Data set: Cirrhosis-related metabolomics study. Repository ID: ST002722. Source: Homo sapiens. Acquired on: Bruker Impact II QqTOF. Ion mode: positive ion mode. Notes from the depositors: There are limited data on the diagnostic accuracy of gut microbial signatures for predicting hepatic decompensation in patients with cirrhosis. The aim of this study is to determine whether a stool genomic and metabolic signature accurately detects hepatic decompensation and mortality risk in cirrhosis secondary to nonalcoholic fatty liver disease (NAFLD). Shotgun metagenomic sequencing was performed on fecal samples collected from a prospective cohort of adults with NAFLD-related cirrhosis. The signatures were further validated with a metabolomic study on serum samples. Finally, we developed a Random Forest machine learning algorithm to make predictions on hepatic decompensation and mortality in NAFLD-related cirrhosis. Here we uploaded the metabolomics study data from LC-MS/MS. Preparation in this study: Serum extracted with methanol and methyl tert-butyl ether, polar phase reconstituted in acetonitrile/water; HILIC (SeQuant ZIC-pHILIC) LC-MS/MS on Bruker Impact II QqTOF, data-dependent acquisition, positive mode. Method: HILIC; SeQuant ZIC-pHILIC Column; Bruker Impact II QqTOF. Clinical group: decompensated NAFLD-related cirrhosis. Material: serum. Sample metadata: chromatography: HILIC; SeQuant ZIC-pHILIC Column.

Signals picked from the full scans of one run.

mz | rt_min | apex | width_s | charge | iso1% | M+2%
141.045 | 11.01 | 6.9e2 | 14 | - | - | -
278.131 | 11.05 | 5.6e2 | 13 | - | - | -
116.991 | 11.09 | 8.1e2 | 23 | - | - | -
288.081 | 11.09 | 6.3e2 | 9 | - | - | -
273.114 | 11.09 | 5.2e2 | 8 | - | - | -
460.113 | 11.09 | 5.0e2 | 5 | - | - | -
262.045 | 11.12 | 1.1e3 | 8 | - | - | -
344.142 | 11.13 | 1.3e3 | 29 | - | - | -
217.045 | 11.13 | 8.6e2 | 12 | - | - | -
159.056 | 11.13 | 7.3e2 | 22 | - | - | -
311.208 | 11.13 | 5.4e2 | 5 | - | - | -
203.082 | 11.13 | 5.2e2 | 6 | - | - | -
177.013 | 11.14 | 6.6e2 | 29 | - | - | -
157.023 | 11.14 | 1.8e3 | 19 | - | - | -
175.034 | 11.16 | 1.2e3 | 13 | - | - | -
338.163 | 11.16 | 8.1e2 | 20 | - | - | -
116.991 | 11.18 | 8.1e2 | 23 | - | - | -
228.201 | 11.18 | 5.0e2 | 6 | - | - | -
98.980 | 11.19 | 2.5e3 | 27 | - | - | -
472.693 | 11.19 | 8.0e2 | 11 | - | - | -
944.370 | 11.20 | 5.9e2 | 6 | - | - | -
141.045 | 11.20 | 4.8e2 | 8 | - | - | -
120.071 | 11.21 | 5.9e2 | 7 | - | - | -
302.127 | 11.21 | 5.9e2 | 8 | - | - | -
252.117 | 11.21 | 8.3e2 | 4 | - | - | -
83.026 | 11.21 | 4.3e2 | 8 | - | - | -
287.153 | 11.24 | 8.1e2 | 7 | - | - | -
140.007 | 11.25 | 6.1e2 | 15 | - | - | -
159.002 | 11.26 | 9.5e2 | 31 | - | - | -
733.844 | 11.26 | 5.8e2 | 19 | - | - | -
278.129 | 11.27 | 4.1e2 | 5 | - | - | -
180.093 | 11.29 | 6.4e2 | 3 | - | - | -
262.137 | 11.33 | 9.6e2 | 14 | - | - | -
282.126 | 11.33 | 7.1e2 | 15 | - | - | -
217.044 | 11.33 | 6.5e2 | 9 | - | - | -
125.076 | 11.33 | 6.6e2 | 31 | - | - | -
212.103 | 11.33 | 6.2e2 | 5 | - | - | -
733.343 | 11.34 | 7.7e2 | 34 | - | - | -
141.046 | 11.34 | 6.1e2 | 9 | - | - | -
86.100 | 11.34 | 4.3e2 | 6 | - | - | -
276.155 | 11.36 | 4.0e2 | 7 | - | - | -
159.057 | 11.37 | 6.5e2 | 27 | - | - | -
128.076 | 11.37 | 5.0e2 | 12 | - | - | -
134.050 | 11.43 | 5.9e2 | 7 | - | - | -
367.160 | 11.43 | 5.2e2 | 8 | - | - | -
291.126 | 11.48 | 5.5e2 | 6 | - | - | -
149.062 | 11.52 | 7.4e2 | 10 | - | - | -
733.844 | 11.52 | 4.4e2 | 7 | - | - | -
132.107 | 11.57 | 8.2e2 | 23 | - | - | -
338.164 | 11.57 | 4.3e2 | 4 | - | - | -
344.141 | 11.58 | 1.0e3 | 12 | - | - | -
141.045 | 11.58 | 5.6e2 | 3 | - | - | -
220.089 | 11.59 | 5.2e2 | 7 | - | - | -
212.101 | 11.61 | 4.6e2 | 4 | - | - | -
262.138 | 11.64 | 4.8e2 | 8 | - | - | -
304.169 | 11.67 | 8.7e2 | 11 | - | - | -
157.087 | 11.67 | 4.8e2 | 3 | - | - | -
228.203 | 11.70 | 6.5e2 | 6 | - | - | -
276.162 | 11.70 | 9.7e2 | 9 | - | - | -
116.990 | 11.71 | 5.2e2 | 5 | - | - | -
132.107 | 11.72 | 6.7e2 | 5 | - | - | -
102.133 | 11.72 | 5.0e2 | 5 | - | - | -
176.109 | 11.73 | 5.2e2 | 8 | - | - | -
116.076 | 11.75 | 8.9e2 | 35 | - | - | -
141.045 | 11.75 | 5.3e2 | 2 | - | - | -
157.085 | 11.77 | 7.6e2 | 8 | - | - | -
204.130 | 11.78 | 7.3e2 | 14 | - | - | -
159.057 | 11.78 | 6.9e2 | 13 | - | - | -
246.213 | 11.83 | 2.6e3 | 305 | - | - | -
148.066 | 11.84 | 7.3e2 | 6 | - | - | -
141.046 | 11.85 | 4.4e2 | 5 | - | - | -
81.035 | 11.88 | 5.7e2 | 15 | - | - | -
263.020 | 12.04 | 2.0e3 | 13 | - | - | -
243.035 | 12.05 | 1.2e3 | 11 | - | - | -
151.989 | 12.07 | 6.5e2 | 11 | - | - | -
287.155 | 12.08 | 5.2e2 | 3 | - | - | -
242.041 | 12.09 | 9.6e2 | 14 | - | - | -
148.067 | 12.09 | 4.5e2 | 4 | - | - | -
116.991 | 12.09 | 3.8e2 | 4 | - | - | -
171.102 | 12.13 | 1.0e3 | 52 | - | - | -
204.129 | 12.13 | 4.6e2 | 7 | - | - | -
280.146 | 12.14 | 5.5e2 | 7 | - | - | -
315.240 | 12.15 | 4.0e2 | 5 | - | - | -
733.845 | 12.22 | 5.6e2 | 6 | - | - | -
298.060 | 12.26 | 2.1e3 | 13 | - | - | -
320.041 | 12.26 | 6.4e2 | 8 | - | - | -
116.075 | 12.28 | 7.4e2 | 32 | - | - | -
274.245 | 12.28 | 4.5e2 | 5 | - | - | -
108.060 | 12.31 | 7.4e2 | 23 | - | - | -
132.107 | 12.32 | 5.2e2 | 9 | - | - | -
119.094 | 12.35 | 4.5e2 | 10 | - | - | -
204.129 | 12.36 | 6.1e2 | 6 | - | - | -
83.026 | 12.38 | 1.2e3 | 24 | - | - | -
81.035 | 12.39 | 4.7e2 | 7 | - | - | -
311.209 | 12.40 | 5.5e2 | 6 | - | - | -
148.067 | 12.42 | 3.4e2 | 4 | - | - | -
159.056 | 12.43 | 5.3e2 | 3 | - | - | -
200.047 | 12.48 | 8.8e2 | 25 | - | - | -
733.341 | 12.53 | 6.7e2 | 54 | - | - | -
178.065 | 12.55 | 2.6e3 | 23 | - | - | -
